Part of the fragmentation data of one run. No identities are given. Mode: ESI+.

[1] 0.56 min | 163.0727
m/e: 163.075 105.033 136.071 134.953 149.029 140.070 95.048 117.054 146.937
rel. int.: 999 531 57 55 55 48 46 38 29

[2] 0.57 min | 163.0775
m/e: 163.075 105.036 90.948 145.953 99.043 100.990
rel. int.: 999 370 89 76 61 51

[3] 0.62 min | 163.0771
m/e: 163.076 105.034 142.154 113.021 139.968 152.974
rel. int.: 999 950 88 67 43 39

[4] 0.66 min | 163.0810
m/e: 105.034 105.016 106.038 120.076
rel. int.: 999 178 122 122

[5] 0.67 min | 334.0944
m/e: 149.060 150.062 105.031 334.094
rel. int.: 999 123 70 47

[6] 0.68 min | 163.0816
m/e: 105.033 139.982 142.045 117.040 118.957 138.978 84.958
rel. int.: 999 187 88 85 77 71 66

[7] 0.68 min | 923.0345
m/e: 789.991 677.974 247.932 321.930 565.958 453.947 319.937 245.936 790.984 545.958 678.972 657.970 229.924 451.952 339.942 341.930 248.917 433.944 236.962 431.947 543.964 563.964
rel. int.: 999 668 441 269 240 214 186 148 145 136 133 101 90 86 75 68 63 62 61 60 59 59

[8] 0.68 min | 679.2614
m/e: 365.136 337.105 366.140 338.108 357.828 451.031 564.287 201.980 365.073
rel. int.: 999 554 282 100 39 33 33 32 32

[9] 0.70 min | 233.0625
m/e: 209.062 215.022 105.032 197.015 211.940 139.040 192.053 192.941 214.917 95.051 117.000 180.996 218.070 188.000 191.003 208.977 194.953 200.952 209.983
rel. int.: 999 686 519 244 244 229 221 221 221 198 183 175 175 168 160 160 137 137 122

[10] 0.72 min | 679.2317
m/e: 365.136 337.105 366.138 338.105 337.058 637.549
rel. int.: 999 453 191 72 43 34

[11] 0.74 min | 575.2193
m/e: 365.139 337.105 261.109 366.145 338.108 262.112 233.079 367.145 546.957 163.087 291.992 399.865 509.274 339.167 423.928 227.920 298.999 216.977 343.854 433.847 466.861 534.461
rel. int.: 999 595 280 240 233 113 108 81 79 72 72 66 66 63 63 61 61 56 54 54 54 54

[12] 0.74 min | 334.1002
m/e: 149.060 334.102 150.063 105.035 179.215 106.036 159.019 265.894 74.991 285.918 257.831
rel. int.: 999 214 150 87 44 41 33 33 31 31 30

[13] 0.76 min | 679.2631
m/e: 365.135 337.106 366.138 338.109
rel. int.: 999 400 258 78

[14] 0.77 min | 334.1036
m/e: 149.061 150.062 105.034 197.011
rel. int.: 999 106 94 42

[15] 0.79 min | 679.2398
m/e: 365.136 337.104 366.140 338.111 366.098 339.123 243.097 504.992 531.941
rel. int.: 999 576 233 157 68 49 34 31 30

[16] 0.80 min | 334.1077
m/e: 149.060 150.066 105.036 147.110 130.999 149.020
rel. int.: 999 165 93 37 35 31

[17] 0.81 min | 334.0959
m/e: 149.060 150.061 105.032
rel. int.: 999 130 63

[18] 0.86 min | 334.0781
m/e: 149.060 150.065 105.035
rel. int.: 999 152 59

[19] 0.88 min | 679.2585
m/e: 365.135 337.107 366.139 338.112 367.144 105.033 243.106 365.084 562.466 563.946 523.918 373.984
rel. int.: 999 703 288 100 86 53 47 47 35 34 33 31

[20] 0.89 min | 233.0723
m/e: 105.033 215.025 209.068 180.004 197.126 157.049 106.039 117.997 213.934 210.068 184.945 198.015 160.986 215.002 169.921 186.993 228.913
rel. int.: 999 936 726 442 442 410 389 336 336 326 221 221 210 200 189 189 168

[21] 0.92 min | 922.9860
m/e: 789.995 677.973 321.929 565.963 247.934 678.976 433.950 229.920 453.940 319.937 790.988 657.962 245.940 248.921 230.929 454.940 341.937 451.953 655.988 675.972 212.913 299.925
rel. int.: 999 828 452 409 282 277 255 178 173 169 166 147 140 134 111 102 93 93 93 93 89 87

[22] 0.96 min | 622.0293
m/e: 622.025 337.109 163.077 245.937 451.492 186.014 287.936 475.990 179.007 565.484 540.005 414.027 244.924 480.756 232.933 298.817 440.948 517.470 588.520 531.499 265.909 413.980
rel. int.: 999 191 117 110 99 92 87 87 82 82 79 76 71 71 64 64 64 64 64 61 59 59

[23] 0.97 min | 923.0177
m/e: 923.009 677.980 789.989 247.932 565.963 790.999 341.936 250.913 433.944 543.963 453.949 246.922 321.932 319.930 291.943 678.971 563.981 342.917 167.939 677.831 677.901 657.966
rel. int.: 999 594 508 211 133 123 113 109 101 98 96 82 82 77 75 73 70 55 54 54 54 53

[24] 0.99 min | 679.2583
m/e: 365.136 337.105 366.137 484.539
rel. int.: 999 450 201 38

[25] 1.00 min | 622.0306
m/e: 622.024 337.102 287.954 562.083 245.942 317.343 439.092 289.940 306.855 172.972 206.967 267.063 415.966 215.019 360.254 577.927 579.995 204.974 356.110 233.074 503.859 136.936
rel. int.: 999 241 126 112 101 99 99 90 79 74 72 72 70 63 59 59 59 56 56 54 54 52

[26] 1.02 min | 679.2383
m/e: 365.137 337.106 366.142 338.108 367.080 654.312
rel. int.: 999 437 211 88 35 33

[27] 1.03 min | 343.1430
m/e: 163.076 105.033 164.080
rel. int.: 999 191 105

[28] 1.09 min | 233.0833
m/e: 233.080 209.065 215.021 105.033 197.016 228.026 210.929 222.079 220.084 172.951 105.075 121.079 100.964 229.950 163.069
rel. int.: 999 172 75 63 46 24 22 22 21 18 16 16 15 14 12

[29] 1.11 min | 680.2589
m/e: 365.137 337.104 366.140 338.110
rel. int.: 999 526 301 90

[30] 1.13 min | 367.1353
m/e: 365.135 229.998 365.039 325.404
rel. int.: 999 40 34 32

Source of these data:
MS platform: maXis
Run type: blank
Data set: Danone fermentation study
